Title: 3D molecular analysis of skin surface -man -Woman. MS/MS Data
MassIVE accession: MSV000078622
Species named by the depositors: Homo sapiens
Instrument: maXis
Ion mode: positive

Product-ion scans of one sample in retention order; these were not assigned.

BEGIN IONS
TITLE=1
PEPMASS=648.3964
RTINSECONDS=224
157.9980 702
164.8699 662
188.9859 608
221.1372 567
257.0428 702
272.1027 621
297.9695 581
301.1209 810
331.1201 675
401.6762 567
416.0003 716
417.1539 675
419.2293 621
439.9709 689
456.0480 743
468.8907 635
469.0847 608
472.0028 999
485.7901 648
517.0598 567
533.0604 608
534.4580 689
545.0919 594
548.6893 918
549.9311 581
550.0139 621
550.4107 797
554.5690 891
559.9998 567
584.8519 594
596.1823 608
608.4261 635
614.9869 945
622.7842 594
628.6632 594
646.1167 608
END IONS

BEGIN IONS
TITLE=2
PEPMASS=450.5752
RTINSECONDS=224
101.9462 413
103.0180 615
124.0797 413
133.0908 567
138.0326 471
163.0708 432
181.0901 461
182.0555 461
188.1033 480
199.1257 596
221.0484 432
232.9201 442
239.1078 432
262.1215 403
279.0000 471
314.1006 403
329.1857 528
331.1962 403
351.2019 403
352.0453 500
359.8810 423
373.1155 461
381.9118 605
389.9219 442
397.9637 423
400.0904 471
411.1168 423
413.2651 403
415.2457 403
418.0974 490
424.8096 442
439.9166 490
445.2461 490
447.2547 999
447.2910 538
447.9039 490
END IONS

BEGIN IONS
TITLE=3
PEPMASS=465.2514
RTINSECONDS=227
99.1249 442
124.0863 586
155.0997 423
160.0381 423
177.1126 403
192.1368 403
199.1254 999
210.0896 480
216.0179 528
221.1431 519
236.1380 528
243.1497 432
251.1269 596
259.8581 423
265.1750 413
283.1795 836
307.1561 500
335.1154 490
342.7578 432
359.0283 519
374.9436 471
380.2171 643
392.9496 471
408.1352 461
418.8830 596
423.9896 509
424.2642 451
426.4724 461
432.5018 432
445.1579 500
445.2166 413
447.2260 461
448.9700 432
461.4440 605
461.9187 413
465.2570 701
END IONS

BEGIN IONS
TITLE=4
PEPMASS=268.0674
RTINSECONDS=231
113.9649 739
115.9685 652
127.1441 445
133.9741 532
139.0590 391
141.9580 673
147.1956 500
155.1047 434
157.1062 630
157.9029 434
157.9855 554
160.9962 434
169.9680 456
181.9508 597
183.0449 456
183.0692 586
184.9832 434
185.8991 456
185.9852 467
192.1065 456
199.0022 434
206.0080 500
207.0084 695
208.0007 521
209.0324 608
210.9472 467
211.0628 445
215.0364 478
217.0517 423
224.0683 434
234.0604 521
243.0690 402
245.0463 478
247.0659 478
254.9923 434
256.0604 999
END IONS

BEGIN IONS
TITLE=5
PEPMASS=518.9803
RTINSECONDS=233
177.1138 704
199.1267 476
221.1365 799
240.1244 504
243.1509 999
246.8502 476
248.0789 523
254.1445 457
265.1641 875
273.0095 542
273.8815 571
279.8217 542
279.8434 428
287.1830 438
309.1913 571
311.8018 438
315.0960 438
329.8757 447
331.7035 476
356.4125 676
374.8666 495
379.3998 457
409.3987 504
422.0988 438
442.1401 523
453.8664 504
459.8383 514
460.0858 504
469.5461 495
472.6862 580
475.9281 466
485.8253 457
487.5111 466
516.5939 533
517.4718 552
518.9783 571
END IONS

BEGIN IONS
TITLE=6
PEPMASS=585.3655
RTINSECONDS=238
123.0820 359
133.0863 473
144.0737 386
177.1088 999
190.1972 508
199.1398 543
221.1284 359
245.1305 456
260.8859 377
264.0227 368
273.1642 368
318.7913 403
348.9086 403
353.2189 464
401.1262 491
402.9338 394
484.3265 473
500.6575 447
519.1528 517
527.2141 438
529.4185 386
550.0842 386
553.0333 456
553.2065 438
565.1542 421
568.6987 386
573.1541 403
579.6566 447
582.3843 430
582.6550 526
583.3167 412
583.6490 587
583.6669 500
END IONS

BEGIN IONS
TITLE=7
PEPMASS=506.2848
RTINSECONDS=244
102.0649 365
116.0264 365
124.0842 496
133.0873 999
138.0308 379
155.1024 423
177.1132 831
199.1371 401
204.0733 379
206.7944 401
221.1367 642
230.1466 372
232.1252 518
243.1433 481
254.1256 751
257.1005 401
258.1545 438
265.1640 809
290.7351 387
321.0373 401
350.1737 372
360.7690 387
364.1865 372
366.2173 489
386.7262 394
429.1317 401
431.1128 379
448.4561 401
454.5537 416
468.8351 372
491.3107 438
499.5361 430
499.7986 467
503.2015 387
503.2614 438
504.7089 372
END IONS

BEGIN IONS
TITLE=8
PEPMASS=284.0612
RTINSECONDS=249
103.0746 354
105.0375 407
113.0618 292
117.9658 345
133.0888 300
133.9834 371
142.9675 389
151.9977 300
154.9710 424
156.9968 336
160.0256 389
161.8762 354
166.0705 433
196.0655 433
197.8641 354
199.0471 354
213.0973 433
219.9108 442
222.0578 530
222.1179 495
223.0234 310
223.0590 964
226.0201 345
231.1317 292
236.0284 486
240.7910 292
242.0742 521
242.9760 407
244.8595 451
261.0945 486
262.0571 389
263.0696 495
264.9515 310
266.0464 999
277.0887 345
284.0601 822
END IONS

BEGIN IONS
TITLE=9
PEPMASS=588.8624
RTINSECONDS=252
117.0188 517
124.0858 500
133.0292 508
133.0843 669
140.0911 423
177.1083 466
181.0768 423
212.1311 440
221.1332 796
250.8213 457
265.1649 449
287.1695 457
287.1871 525
327.8297 491
331.2008 457
370.1425 449
373.8887 474
419.2418 517
472.7773 508
476.1974 491
509.1894 466
525.2465 567
527.1090 474
542.8596 677
552.0182 449
560.3298 466
571.3308 440
574.2408 466
578.0957 584
581.0795 491
582.3235 542
583.2844 466
586.0749 999
586.6102 559
586.8174 440
END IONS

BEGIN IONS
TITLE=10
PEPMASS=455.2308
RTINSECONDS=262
87.9349 156
140.0323 148
151.0620 127
172.8627 132
177.1141 98
192.1011 164
199.0893 164
202.8668 111
209.7610 175
221.0130 146
226.0822 162
251.1113 140
254.7954 98
287.1191 122
293.0742 143
298.0487 106
308.8816 156
312.9450 143
321.0301 114
323.8459 125
343.9011 138
353.0244 119
353.4284 103
370.0660 101
378.4044 109
401.3853 117
411.4832 114
413.0267 119
413.2654 204
421.0815 162
424.3342 156
433.9643 151
444.2517 117
449.4807 109
455.2250 999
END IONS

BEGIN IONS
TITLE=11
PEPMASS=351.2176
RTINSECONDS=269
133.0658 479
147.8554 449
155.0030 377
164.9976 449
165.0871 418
181.9667 387
190.8810 367
203.8769 438
208.9891 428
211.0048 367
218.1847 489
218.8613 357
221.1074 469
221.1489 367
231.1406 449
241.1182 326
275.1276 510
281.9092 632
286.1110 469
290.8773 601
292.9009 449
295.1250 347
307.8892 459
308.0948 530
310.8921 367
311.3589 652
313.0749 336
315.1699 377
322.9187 489
329.1752 357
330.0381 428
341.2266 520
349.1856 438
349.1922 336
349.2205 408
351.2196 999
END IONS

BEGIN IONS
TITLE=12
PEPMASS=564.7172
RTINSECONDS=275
124.0840 666
139.0799 702
162.0685 630
168.1102 630
220.1290 737
265.1645 999
287.1018 678
289.0540 606
295.0702 630
297.8112 737
313.1593 654
323.1475 654
324.6517 725
342.1940 749
373.9074 713
378.2219 797
394.6909 654
419.2534 749
461.2684 642
482.2565 702
490.0139 689
497.5180 702
544.6872 761
556.2803 903
556.3273 797
558.4603 868
558.8648 702
558.9730 820
560.5974 761
561.9647 630
562.7953 892
563.1872 844
END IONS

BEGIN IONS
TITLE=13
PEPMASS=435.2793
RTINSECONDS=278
116.9863 193
139.9590 193
149.0579 282
159.9675 225
166.0959 267
169.0817 288
221.1399 209
227.8154 214
232.1521 261
236.9062 282
241.8819 188
245.0958 277
249.1470 188
251.1172 199
257.0553 214
258.8771 235
280.3342 199
307.1767 193
318.1728 256
329.1846 251
339.2076 288
344.8976 256
352.1905 199
370.0883 303
378.3805 220
378.8181 235
379.0737 241
389.9097 220
393.2190 251
394.2205 199
395.2207 277
397.2925 230
398.1458 225
400.1974 256
430.1538 241
433.2512 999
END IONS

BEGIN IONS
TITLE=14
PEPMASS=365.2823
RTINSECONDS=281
93.9806 61
126.0870 65
143.8657 53
161.0186 71
179.8867 79
185.8581 61
188.8735 70
195.0993 70
240.2300 81
260.8728 59
262.2080 51
267.0183 81
275.2098 53
275.8969 84
277.0782 61
282.0826 50
288.1275 50
293.9156 67
295.0084 70
299.8751 68
299.9543 107
302.9569 68
305.9082 51
306.3783 65
307.2622 64
310.1623 73
311.8890 57
321.1506 70
323.1830 87
341.7227 82
342.0317 76
350.1504 57
363.1646 75
363.2131 53
363.2378 56
365.2776 999
END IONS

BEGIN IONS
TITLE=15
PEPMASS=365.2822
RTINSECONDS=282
91.0540 133
95.0892 232
165.0076 179
184.0151 156
187.1217 182
204.8736 194
226.9810 160
243.1523 179
244.8652 163
245.1112 163
262.2118 133
266.9175 152
267.0964 247
268.9828 148
269.8745 190
276.9159 129
279.1624 140
284.1486 144
285.1323 129
285.7913 140
293.9736 186
300.0577 144
302.1227 175
304.2328 140
305.1743 129
306.7581 137
318.8793 152
322.8575 156
323.0838 182
335.1695 137
350.1541 224
353.8654 144
363.1570 160
363.2197 129
363.2457 186
365.2772 999
END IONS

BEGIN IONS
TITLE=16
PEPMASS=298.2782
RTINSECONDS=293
113.9690 444
118.0974 424
143.9516 474
146.9175 424
155.1441 363
161.8682 434
165.0971 454
167.8805 454
178.9564 545
179.9508 333
203.8710 404
212.1364 383
214.9076 444
215.9854 363
217.9464 454
231.1373 414
239.0304 383
242.0334 656
243.2051 353
245.0921 333
248.0267 414
250.0775 444
250.2537 373
253.2502 545
253.8871 444
255.1249 394
255.8537 373
257.2463 999
258.2498 404
263.2305 424
267.8971 494
269.0677 343
278.2455 333
280.2506 404
281.2610 383
298.2782 474
END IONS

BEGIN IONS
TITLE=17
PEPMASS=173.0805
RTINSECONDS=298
88.1065 24
89.9428 340
90.9041 132
92.9130 144
95.0408 176
112.9685 192
113.0235 140
113.9669 140
116.0691 196
118.8447 192
125.9642 140
126.9623 172
127.0655 128
127.9711 164
130.0165 200
131.1581 76
131.9323 164
132.0067 496
133.9272 204
140.9709 164
141.9631 176
141.9797 160
143.8849 156
144.9850 132
150.9664 184
153.9666 160
155.0699 204
158.1254 148
161.9798 204
169.9575 152
171.0645 100
173.0797 999
END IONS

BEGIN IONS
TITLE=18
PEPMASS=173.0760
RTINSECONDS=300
90.9041 214
92.9014 78
97.9671 250
98.9624 492
100.9599 350
102.9471 278
113.9647 250
122.9670 278
125.9798 278
127.1372 271
130.0020 307
130.9677 235
131.9272 350
132.0049 328
132.9738 243
137.9650 335
140.9660 435
141.9507 278
148.0150 314
149.9972 193
153.9517 307
155.0995 128
155.9608 300
156.1049 342
163.9725 428
165.0537 342
171.0605 314
171.0904 200
173.0791 999
END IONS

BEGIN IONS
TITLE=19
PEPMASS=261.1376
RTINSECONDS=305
125.9663 709
132.9691 763
135.9875 999
139.0141 745
147.8188 690
157.9901 672
176.9626 418
177.8745 636
187.9310 654
193.1089 763
193.8920 854
195.9647 763
196.0176 636
204.8751 436
208.1438 999
212.7512 382
219.0023 727
220.9562 745
222.9247 909
237.9946 654
239.2426 727
249.0242 818
250.0742 436
259.1106 145
END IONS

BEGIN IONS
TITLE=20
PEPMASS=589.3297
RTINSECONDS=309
125.1011 293
135.0839 271
168.8123 278
226.0642 278
227.1299 606
244.7963 278
254.8611 285
280.7802 385
306.1445 285
309.1113 300
309.1673 328
337.1210 485
383.2102 557
383.4560 371
393.6785 357
397.2243 442
401.2148 999
403.2168 321
424.0375 285
444.2500 328
459.4825 464
466.9478 321
491.7279 271
492.3768 442
493.9250 371
509.2324 328
515.1006 335
521.0615 371
526.1844 321
543.1590 300
553.2959 392
555.0688 378
559.9272 293
571.3178 293
572.3063 428
585.3362 364
END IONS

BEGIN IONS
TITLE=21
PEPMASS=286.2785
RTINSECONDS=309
100.1356 152
113.9645 231
114.9652 256
116.9646 244
122.9778 213
128.9881 268
131.9772 244
141.0911 73
142.0761 213
144.1042 305
146.1155 122
152.9949 165
165.1608 341
190.8777 213
202.8774 335
205.8445 250
206.0016 268
219.9956 280
223.0760 219
225.1465 225
228.8918 256
229.0661 213
240.9167 311
244.8928 195
246.8597 213
247.2372 262
250.0551 183
264.8663 171
267.1610 262
268.2652 999
269.2659 262
269.9624 67
END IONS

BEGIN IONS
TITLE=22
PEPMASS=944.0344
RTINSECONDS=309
204.0128 924
369.8846 671
442.2390 775
528.0165 775
553.0452 596
592.4496 626
657.3012 656
657.9034 850
672.4280 730
684.3389 760
705.9869 611
747.7400 850
753.9018 745
758.8220 671
782.8666 879
826.1447 805
833.7064 671
842.2091 790
844.7348 805
849.9135 760
851.6432 999
852.1312 700
853.8596 805
856.7440 656
858.9473 805
861.6264 656
868.8439 671
873.4371 671
880.5502 686
882.1808 671
887.7516 760
896.5487 716
901.8119 686
904.9521 671
905.2754 656
941.9786 775
END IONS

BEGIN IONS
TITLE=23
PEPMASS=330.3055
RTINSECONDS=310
105.0330 326
143.8631 387
175.9975 316
179.8783 571
181.8803 449
185.8848 306
202.8603 367
202.9085 408
204.0297 367
204.8538 428
211.2132 622
216.8750 418
218.8707 377
236.8383 408
244.9176 418
246.8639 764
247.7756 408
248.8512 347
249.8096 398
257.9104 428
264.8733 887
268.8746 347
269.0965 367
282.8916 520
284.8630 560
289.7032 571
290.9205 347
293.2672 479
294.2788 999
295.2757 479
298.9138 642
303.7535 459
304.8817 469
310.1477 357
312.2856 387
319.2057 673
END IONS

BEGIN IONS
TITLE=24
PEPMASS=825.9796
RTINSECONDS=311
151.0834 238
167.1075 169
177.0577 185
194.8878 160
264.8759 148
318.7970 169
322.8104 177
498.0139 189
499.1425 156
501.5240 152
505.2978 189
523.5081 156
541.9952 173
577.7775 189
594.6796 173
598.1837 169
650.0624 226
658.6639 185
680.2996 148
686.3287 197
699.1558 164
725.1556 201
730.3523 234
733.4641 181
755.9026 189
763.9009 177
765.8106 148
767.9985 160
772.9644 156
777.6688 206
783.3174 169
788.3828 230
797.2360 173
799.4964 222
804.9864 177
825.9683 999
END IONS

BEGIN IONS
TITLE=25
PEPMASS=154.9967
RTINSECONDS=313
97.9375 315
113.9681 999
114.9632 350
115.9681 473
130.8367 447
134.9891 430
135.9944 535
136.0432 333
136.9639 438
139.0562 368
153.1377 482
END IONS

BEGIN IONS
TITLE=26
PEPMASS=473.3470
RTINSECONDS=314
181.0708 302
199.0044 327
201.0618 319
215.0736 395
215.1437 428
258.0928 462
270.9247 428
271.1245 395
281.8584 378
284.0711 378
295.8289 445
320.8971 437
380.2285 353
383.8459 319
389.1196 294
389.8069 319
397.2244 311
412.1238 336
413.2668 999
414.2616 311
417.2990 453
418.1938 428
420.2922 327
420.8407 361
430.8344 311
431.0124 437
431.2331 361
432.8938 512
435.1617 327
441.3523 546
441.5363 344
450.7626 420
460.0331 411
462.2125 504
470.8348 386
471.3099 428
END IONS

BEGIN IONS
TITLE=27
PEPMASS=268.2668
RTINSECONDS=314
107.0907 619
113.9646 523
127.0742 619
141.9789 999
142.9718 571
146.9611 729
157.9900 666
178.0735 809
180.1348 840
185.9854 555
198.9651 793
199.9037 682
208.0087 587
227.9472 412
229.9647 79
235.0838 824
237.9914 682
238.2522 761
238.8056 539
239.2087 745
241.0435 840
245.0549 840
246.9057 619
248.0170 460
268.2639 919
END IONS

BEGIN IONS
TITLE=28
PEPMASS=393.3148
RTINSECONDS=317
134.1189 477
144.9991 422
151.0248 495
158.9394 367
161.1043 467
167.0330 861
183.1009 504
242.1570 394
246.8119 403
246.8775 477
247.0558 541
251.0474 357
253.0694 394
254.7754 376
262.8396 477
290.2425 412
299.0551 440
303.1158 367
307.1342 486
309.1709 431
311.1630 999
329.1736 357
330.1771 614
335.0525 495
346.8807 522
352.1921 449
354.1870 458
360.9717 577
362.0842 467
362.7244 367
367.9659 605
370.2317 403
375.2851 403
377.2697 422
377.3238 385
391.3052 458
END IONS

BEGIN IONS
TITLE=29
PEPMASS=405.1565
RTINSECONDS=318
117.0292 462
119.0985 386
126.9822 420
144.9991 319
146.9731 361
149.0625 369
153.0909 336
168.9029 403
177.0566 999
208.9540 445
208.9857 361
219.9942 311
236.1927 479
236.8809 344
265.8130 403
286.2083 327
302.8734 353
318.7972 739
324.0131 395
331.1336 369
337.0590 428
338.0059 378
341.1780 353
341.3545 353
345.7142 344
349.9452 437
365.8808 336
368.8750 546
373.0375 311
384.0916 361
386.2318 428
387.2336 395
402.1817 327
403.2223 344
403.2332 411
403.3598 344
END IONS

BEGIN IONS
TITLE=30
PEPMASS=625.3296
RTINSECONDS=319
125.1011 557
159.1201 721
178.9349 541
201.8130 508
236.9640 639
278.7332 672
293.2912 672
294.8542 557
306.9215 606
311.0913 557
319.8960 917
320.9148 770
323.9736 557
336.1352 557
358.1981 573
371.8814 721
403.1360 770
409.2557 524
425.1898 999
437.1850 573
439.1893 590
448.1594 639
465.2679 557
468.0579 655
471.1758 639
521.3205 573
524.0913 884
531.3096 917
532.9254 884
540.4631 655
544.0173 770
557.7727 557
563.4977 606
564.9346 672
611.3828 704
622.3693 704
END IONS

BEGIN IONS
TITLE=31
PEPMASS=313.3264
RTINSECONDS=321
77.9653 500
94.9455 396
98.9661 353
109.0995 439
130.9982 370
141.1643 327
167.0432 430
186.9047 448
200.0133 336
203.1835 456
203.9927 336
206.0586 336
211.1950 422
229.8950 379
248.8951 603
249.1714 405
250.1084 327
253.2085 362
268.0268 474
268.2670 999
269.2686 456
271.9174 654
274.0286 422
277.2155 336
289.7607 319
290.0928 319
291.6982 396
293.2034 517
294.3246 396
311.1894 362
END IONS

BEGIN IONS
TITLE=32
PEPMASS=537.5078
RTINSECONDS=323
112.9915 427
143.1002 385
241.1236 593
253.0471 520
261.0359 479
283.9569 406
289.7947 500
311.1824 583
312.1486 531
320.2270 427
327.1692 448
378.9992 510
390.8799 416
393.2363 458
405.3404 593
406.7319 406
409.3085 437
435.8757 687
437.2520 437
459.1284 395
461.3013 468
465.2677 395
473.9876 583
477.9036 489
482.8891 562
484.2807 406
484.4384 697
489.5414 458
495.0296 500
501.2701 406
507.4957 479
509.9734 562
512.2004 416
522.7935 385
528.8306 531
535.3425 999
END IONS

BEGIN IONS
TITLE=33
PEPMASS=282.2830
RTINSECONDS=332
97.9709 365
118.0128 410
128.8954 343
131.9749 239
154.0872 239
171.0978 320
186.9880 320
195.1240 246
201.0504 365
207.0969 380
211.1256 343
213.0325 186
220.9795 336
221.9954 343
222.1526 291
232.2394 358
237.1416 276
238.9931 268
239.9601 388
240.0865 112
244.8678 350
246.8618 336
252.2737 306
253.2719 298
257.9616 75
265.0258 373
266.2834 268
270.0833 365
271.9408 358
282.2793 999
END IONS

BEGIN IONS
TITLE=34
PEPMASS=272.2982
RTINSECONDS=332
113.9692 936
117.9588 609
128.9519 687
157.9949 531
160.1483 562
173.9285 500
187.0071 593
207.8737 562
208.9971 858
209.8870 500
225.9953 749
229.0179 593
229.2209 796
230.8828 593
230.9463 390
231.0098 468
232.9041 609
232.9739 203
234.0748 796
248.8983 999
257.2589 702
END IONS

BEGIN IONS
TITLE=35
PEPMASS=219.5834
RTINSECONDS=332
97.9709 137
102.9429 79
107.9159 158
110.0891 129
113.9642 183
116.9731 187
130.9504 79
132.9781 187
139.9610 212
159.9696 246
160.9906 121
161.1396 137
173.0295 162
177.9592 166
177.9778 150
178.0388 150
178.9989 346
186.0506 229
191.1334 125
195.0017 142
195.0559 221
196.9965 204
198.9256 179
200.1738 67
201.0193 183
204.0553 179
204.0923 79
206.8564 67
214.9363 204
217.1071 999
217.1740 166
217.1946 183
END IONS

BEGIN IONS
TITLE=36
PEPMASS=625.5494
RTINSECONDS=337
238.2614 874
245.1264 785
285.9221 731
287.9210 642
310.2388 731
315.1937 660
318.7935 946
323.1144 642
323.1573 838
346.2174 838
368.0421 695
376.2033 678
398.7447 642
425.2635 910
484.8195 642
514.0892 624
529.6639 678
543.9475 695
544.9877 714
551.9645 642
557.9886 999
564.5182 695
571.6376 963
578.7921 892
579.1368 785
580.4785 874
586.9693 678
590.3829 803
590.5618 606
600.4589 714
609.5190 803
610.2906 714
611.3398 660
614.7874 624
622.0472 803
622.9906 910
END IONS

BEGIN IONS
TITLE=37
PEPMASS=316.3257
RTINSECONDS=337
105.0330 790
112.8498 774
116.9666 709
121.1047 645
156.0398 661
190.0152 484
204.8406 484
208.0343 596
209.2445 628
223.0596 596
224.0637 467
225.0403 596
236.8412 516
250.0549 580
255.1088 870
260.8461 774
264.8953 709
266.9007 886
270.2794 693
275.8864 628
280.7067 628
289.0362 725
289.9335 596
291.9497 661
296.2923 757
298.2810 790
298.3080 709
299.0685 693
300.9091 612
311.1963 999
314.3195 580
END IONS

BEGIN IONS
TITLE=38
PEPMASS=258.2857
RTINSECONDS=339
108.0916 999
113.9602 848
143.8581 528
155.8112 697
173.1498 830
183.9849 716
194.9682 528
199.1248 452
201.1829 433
203.1437 924
219.0901 924
230.8856 716
232.8280 792
233.1013 886
240.2621 735
241.9430 679
246.1835 735
END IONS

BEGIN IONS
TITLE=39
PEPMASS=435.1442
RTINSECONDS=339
161.0031 277
185.9281 283
187.0208 310
197.9079 351
208.9279 351
252.9646 290
260.7753 310
261.1804 290
294.1500 331
308.1356 304
314.8014 297
318.1504 290
337.8627 324
347.0544 283
352.1894 540
357.8813 425
359.8077 283
363.8277 310
370.4317 310
380.8724 317
384.2861 290
386.3721 419
387.2331 324
392.0569 283
394.1113 297
397.2199 283
399.9413 344
403.1115 344
410.1501 297
410.9404 297
412.1204 999
414.1328 486
425.6987 304
428.1407 310
433.1872 331
433.3115 317
END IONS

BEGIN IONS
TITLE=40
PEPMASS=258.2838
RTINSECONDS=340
109.1057 845
111.9763 769
115.9423 845
131.9245 730
142.9597 941
143.8319 845
154.0773 596
161.1496 557
176.9517 864
179.1877 864
185.1150 884
185.9852 769
188.1654 711
194.9698 769
196.9098 826
203.1749 615
213.9920 730
215.8621 884
218.1163 999
233.9286 749
238.1784 749
240.1511 461
244.0743 730
251.2584 634
253.9024 884
256.1874 634
256.2671 634
END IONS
